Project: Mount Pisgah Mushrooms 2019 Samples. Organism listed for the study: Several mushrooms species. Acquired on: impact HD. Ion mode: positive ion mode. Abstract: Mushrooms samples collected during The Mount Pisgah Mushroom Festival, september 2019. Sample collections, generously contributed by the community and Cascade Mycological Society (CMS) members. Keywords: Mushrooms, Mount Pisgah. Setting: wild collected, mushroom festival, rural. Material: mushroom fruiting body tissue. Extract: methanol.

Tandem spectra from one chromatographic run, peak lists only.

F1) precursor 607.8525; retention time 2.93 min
607.853|1000;298.128|743;129.078|401;316.140|295;280.117|294;411.217|215;215.086|192;527.281|182;197.074|169;216.118|154;440.246|148;260.183|145;226.139|140;341.174|135

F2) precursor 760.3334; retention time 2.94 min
498.174|1000;542.202|960;760.334|857;543.204|293;499.177|266;470.179|224;514.206|208;516.186|176;496.181|78;742.323|77;758.337|73;540.205|68;471.181|61;544.207|60

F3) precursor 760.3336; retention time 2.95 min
498.174|1000;542.202|969;760.333|848;543.204|280;499.177|276;470.179|244;514.206|217;516.186|201;496.181|76;540.205|75;742.323|73;515.209|68;758.337|67;471.181|62

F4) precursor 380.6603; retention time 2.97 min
185.145|1000;86.067|969;120.055|687;166.065|203;213.141|188;72.050|184;186.149|168;176.087|163;265.141|138;221.111|128;69.038|127;307.191|126;183.130|117;279.159|112

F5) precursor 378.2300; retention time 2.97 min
120.056|1000;86.067|564;229.139|563;185.145|343;70.034|274;263.126|163;217.117|162;166.065|148;72.049|138;176.087|131;172.094|110;132.077|92;121.059|87;183.131|83

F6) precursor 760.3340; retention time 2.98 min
542.202|1000;498.174|883;760.333|766;543.204|313;499.177|271;470.178|243;516.186|208;514.205|198;242.099|163;746.422|92;758.337|84;742.324|81;540.211|78;496.183|73

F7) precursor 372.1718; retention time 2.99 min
372.172|1000;282.136|487;310.133|368;292.121|275;283.140|88;254.140|76;264.124|71;311.137|68;180.061|48;293.124|47;183.048|43;120.055|40;184.056|37;196.058|34

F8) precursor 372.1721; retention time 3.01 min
372.172|1000;282.136|612;310.133|430;292.121|342;283.139|117;254.140|100;264.125|94;311.136|75;183.048|69;180.061|68;293.125|63;184.056|62;196.058|61;120.055|36

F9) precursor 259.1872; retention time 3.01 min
86.067|1000;257.151|443;146.095|333;136.038|166;215.010|46;159.068|45;87.071|44;211.106|41;130.039|40;212.114|38;120.055|36;84.051|36;183.071|36;70.033|35

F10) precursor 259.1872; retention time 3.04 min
86.067|1000;257.150|796;146.094|318;212.113|154;211.105|60;87.071|51;166.088|50;213.118|48;136.038|46;183.072|44;239.140|42;255.134|36;184.056|26;196.092|24

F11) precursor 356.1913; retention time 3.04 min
298.059|1000;201.075|848;143.005|840;86.067|568;316.071|448;168.039|390;294.188|370;279.164|312;242.066|287;199.162|268;270.062|252;312.199|230;183.063|209;214.070|159

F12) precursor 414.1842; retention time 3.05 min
310.132|1000;292.121|482;414.185|393;282.136|352;311.136|206;293.125|106;328.144|95;283.140|77;264.125|68;254.140|46;87.015|31;302.138|26;284.149|25;180.061|23

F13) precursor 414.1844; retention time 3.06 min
310.133|1000;292.122|531;282.137|389;414.185|342;311.136|205;293.124|115;328.143|79;283.140|75;284.151|64;264.124|62;254.140|44;87.015|44;196.056|32;180.062|31

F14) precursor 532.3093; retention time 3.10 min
263.125|1000;171.093|350;143.095|273;264.129|191;159.069|132;86.067|131;374.115|120;70.034|120;485.334|116;129.078|85;72.050|72;201.105|72;229.138|70;120.056|68

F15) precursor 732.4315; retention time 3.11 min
732.434|1000;294.169|656;504.314|633;211.127|436;183.130|429;326.160|395;86.067|339;129.078|318;213.106|231;358.203|211;243.119|205;201.106|195;229.105|179;215.121|177

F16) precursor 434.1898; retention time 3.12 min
159.062|1000;162.001|249;179.029|220;287.129|190;127.087|177;202.108|132;418.254|106;160.065|97;75.991|84;359.154|76;233.043|70;142.009|62;130.025|57;99.052|53

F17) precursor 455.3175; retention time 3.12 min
229.139|1000;199.162|571;86.067|480;227.159|355;230.142|155;116.045|154;70.033|150;183.131|90;200.165|87;129.079|76;228.162|69;120.055|52;110.046|52;187.125|47

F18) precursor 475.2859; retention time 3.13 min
348.207|1000;86.067|941;263.126|511;201.106|497;120.055|485;199.162|398;229.102|316;473.223|271;217.117|222;185.145|218;130.026|217;183.131|215;245.114|214;330.196|211

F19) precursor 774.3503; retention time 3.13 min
512.190|1000;542.202|879;774.348|822;513.194|282;530.202|234;543.206|230;514.205|222;484.196|199;772.355|107;129.077|88;86.067|87;756.337|82;263.124|80;540.201|77

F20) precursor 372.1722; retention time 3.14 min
372.172|1000;354.162|502;355.165|115;370.157|54;256.082|45;212.090|31;257.088|22;326.164|20;356.168|16;201.105|15;243.074|14;86.066|11;268.084|11

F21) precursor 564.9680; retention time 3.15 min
188.052|1000;129.078|415;205.079|408;357.204|348;316.119|301;159.070|251;520.336|188;189.055|169;385.200|156;270.111|137;86.067|133;242.171|125;272.110|112;146.037|110

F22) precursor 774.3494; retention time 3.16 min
542.202|1000;244.114|936;774.350|848;512.191|792;310.135|641;328.144|626;553.335|462;185.147|319;484.191|289;543.204|288;147.054|285;129.077|280;211.127|271;86.067|259

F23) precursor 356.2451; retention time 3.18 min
243.155|1000;70.034|469;183.130|253;146.095|191;265.118|157;86.067|149;354.162|146;310.168|107;244.160|106;211.127|100;137.037|70;116.045|67;250.166|62;338.148|59

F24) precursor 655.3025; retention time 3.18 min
310.133|1000;328.144|792;311.137|202;329.148|170;282.137|95;292.122|93;312.140|32;86.067|28;330.149|28;427.249|27;314.161|23;211.125|22;183.130|21;110.045|21

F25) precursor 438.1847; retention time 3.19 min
438.186|1000;420.175|344;436.226|141;421.178|115;142.027|111;418.252|99;169.112|55;120.056|55;147.033|46;418.220|43;130.040|43;114.029|42;308.081|39;86.068|38

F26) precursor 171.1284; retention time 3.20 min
72.013|1000;89.042|286;83.056|221;171.128|209;95.057|60;91.025|38;81.039|36;130.040|32;73.015|27;67.023|26;145.035|25;115.029|25;129.041|24;116.026|20

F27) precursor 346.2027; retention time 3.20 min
261.146|1000;243.134|917;133.052|377;346.203|370;145.053|299;225.122|244;215.137|227;328.192|219;159.070|178;147.069|140;262.149|127;244.138|127;98.032|117;178.077|82

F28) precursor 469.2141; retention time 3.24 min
127.026|1000;424.265|317;81.015|149;136.038|93;425.267|75;128.029|74;165.107|55;110.044|48;466.281|48;193.104|46;147.094|37;467.208|36;156.056|36;466.208|35

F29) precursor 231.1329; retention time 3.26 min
174.059|1000;231.133|681;175.063|127;173.052|77;212.090|76;145.052|72;95.059|54;146.061|40;186.071|38;133.028|36;186.095|34;184.092|27;123.055|24;188.075|22

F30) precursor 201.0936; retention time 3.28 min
95.057|1000;136.016|503;109.002|342;109.075|324;91.025|284;93.041|263;137.072|184;67.022|178;108.016|149;119.061|141;139.017|79;95.021|71;81.039|70;71.019|68
